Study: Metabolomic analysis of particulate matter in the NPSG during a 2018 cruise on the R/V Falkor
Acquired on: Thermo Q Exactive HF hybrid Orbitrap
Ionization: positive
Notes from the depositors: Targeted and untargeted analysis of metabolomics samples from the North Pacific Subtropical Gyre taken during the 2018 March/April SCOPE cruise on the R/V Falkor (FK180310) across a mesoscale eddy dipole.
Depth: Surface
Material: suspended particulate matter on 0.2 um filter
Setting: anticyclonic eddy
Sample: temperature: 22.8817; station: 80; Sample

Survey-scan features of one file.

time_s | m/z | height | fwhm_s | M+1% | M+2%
1070 | 105.066 | 2.8e4 | 8 | - | -
1070 | 366.213 | 2.8e4 | 14 | - | -
1071 | 157.980 | 6.2e4 | 253 | - | -
1071 | 154.123 | 2.8e4 | 4 | - | -
1072 | 259.118 | 3.2e4 | 16 | - | -
1072 | 332.171 | 3.0e4 | 36 | - | -
1072 | 96.089 | 2.9e4 | 19 | - | -
1072 | 142.048 | 2.8e4 | 7 | - | -
1074 | 83.038 | 2.9e4 | 16 | - | -
1074 | 160.097 | 2.9e4 | 7 | - | -
1074 | 228.131 | 2.8e4 | 8 | - | -
1075 | 316.176 | 3.4e4 | 47 | - | -
1075 | 436.255 | 3.3e4 | 33 | - | -
1076 | 224.128 | 3.4e4 | 13 | - | -
1076 | 327.180 | 3.1e4 | 41 | - | -
1076 | 382.244 | 2.9e4 | 12 | - | -
1076 | 414.981 | 2.8e4 | 12 | - | -
1076 | 175.112 | 2.8e4 | 12 | - | -
1077 | 184.105 | 3.5e4 | 75 | - | -
1077 | 143.067 | 3.0e4 | 27 | - | -
1078 | 130.933 | 4.3e4 | 266 | - | -
1078 | 297.049 | 3.7e4 | 61 | - | -
1078 | 198.149 | 3.1e4 | 46 | - | -
1078 | 165.114 | 3.0e4 | 11 | - | -
1078 | 227.018 | 9.2e4 | 358 | - | -
1078 | 95.050 | 8.8e4 | 33 | - | -
1078 | 185.026 | 3.3e4 | 39 | - | -
1078 | 338.218 | 3.2e4 | 44 | - | -
1079 | 266.160 | 3.4e4 | 105 | - | -
1079 | 313.165 | 3.2e4 | 12 | - | -
1080 | 336.326 | 3.7e4 | 14 | - | -
1081 | 94.546 | 1.8e5 | 15 | - | -
1081 | 501.914 | 3.2e4 | 45 | - | -
1081 | 228.232 | 3.2e4 | 42 | - | -
1081 | 437.997 | 2.9e4 | 5 | - | -
1082 | 396.970 | 4.5e4 | 243 | - | -
1082 | 167.143 | 2.9e4 | 35 | - | -
1085 | 156.983 | 5.0e4 | 278 | - | -
1085 | 191.107 | 3.4e4 | 23 | - | -
1086 | 216.006 | 4.0e4 | 91 | - | -
1086 | 91.030 | 3.3e4 | 41 | - | -
1087 | 325.202 | 3.2e4 | 26 | - | -
1087 | 160.097 | 3.1e4 | 16 | - | -
1088 | 238.988 | 9.4e4 | 253 | - | -
1088 | 236.150 | 3.0e4 | 11 | - | -
1088 | 290.269 | 2.8e4 | 8 | - | -
1089 | 94.546 | 1.9e5 | 12 | - | -
1089 | 366.213 | 3.1e4 | 13 | - | -
1089 | 406.244 | 2.8e4 | 28 | - | -
1091 | 157.029 | 7.3e4 | 247 | - | -
1091 | 98.995 | 5.9e4 | 316 | - | -
1091 | 203.092 | 3.2e4 | 14 | - | -
1091 | 360.202 | 2.8e4 | 17 | - | -
1091 | 287.149 | 2.8e4 | 23 | - | -
1092 | 94.546 | 1.8e5 | 19 | - | -
1092 | 231.983 | 1.5e5 | 244 | - | -
1092 | 382.244 | 3.3e4 | 25 | - | -
1092 | 313.165 | 3.2e4 | 14 | - | -
1092 | 292.139 | 3.0e4 | 56 | - | -
1092 | 316.212 | 3.3e4 | 65 | - | -
1095 | 237.987 | 2.2e5 | 282 | - | -
1095 | 198.008 | 6.4e4 | 247 | - | -
1095 | 108.081 | 3.5e4 | 64 | - | -
1095 | 251.128 | 3.3e4 | 11 | - | -
1095 | 242.020 | 3.2e4 | 49 | - | -
1095 | 253.180 | 2.8e4 | 23 | - | -
1096 | 83.038 | 4.1e4 | 13 | - | -
1096 | 207.102 | 2.9e4 | 6 | - | -
1098 | 356.280 | 3.2e4 | 15 | - | -
1099 | 98.097 | 3.4e4 | 25 | - | -
1101 | 414.981 | 2.8e4 | 20 | - | -
1104 | 165.064 | 4.3e4 | 10 | - | -
1105 | 167.068 | 6.1e4 | 134 | - | -
1105 | 374.218 | 2.8e4 | 14 | - | -
1106 | 94.547 | 1.8e5 | 19 | - | -
1106 | 101.071 | 1.7e5 | 4 | - | -
1106 | 126.103 | 1.1e5 | 9 | - | -
1106 | 102.067 | 6.9e4 | 5 | - | -
1106 | 112.087 | 5.9e4 | 5 | - | -
1106 | 73.077 | 4.9e4 | 10 | - | -
1106 | 91.543 | 4.5e4 | 107 | - | -
1106 | 241.155 | 4.3e4 | 64 | - | -
1106 | 131.082 | 3.9e4 | 14 | - | -
1106 | 165.114 | 3.6e4 | 10 | - | -
1106 | 105.066 | 3.5e4 | 18 | - | -
1106 | 191.107 | 3.2e4 | 9 | - | -
1106 | 117.103 | 3.2e4 | 29 | - | -
1106 | 126.035 | 2.9e4 | 19 | - | -
1106 | 137.133 | 2.9e4 | 11 | - | -
1109 | 185.154 | 3.0e4 | 30 | - | -
1110 | 95.049 | 6.6e4 | 6 | - | -
1110 | 350.181 | 3.0e4 | 25 | - | -
1111 | 141.006 | 4.7e4 | 120 | - | -
1111 | 315.181 | 3.3e4 | 18 | - | -
1112 | 94.547 | 1.8e5 | 18 | - | -
1112 | 212.939 | 5.3e4 | 156 | - | -
1112 | 352.981 | 2.8e4 | 20 | - | -
1114 | 95.050 | 7.0e4 | 6 | - | -
1114 | 143.107 | 3.7e4 | 168 | - | -
1114 | 290.269 | 2.8e4 | 5 | - | -
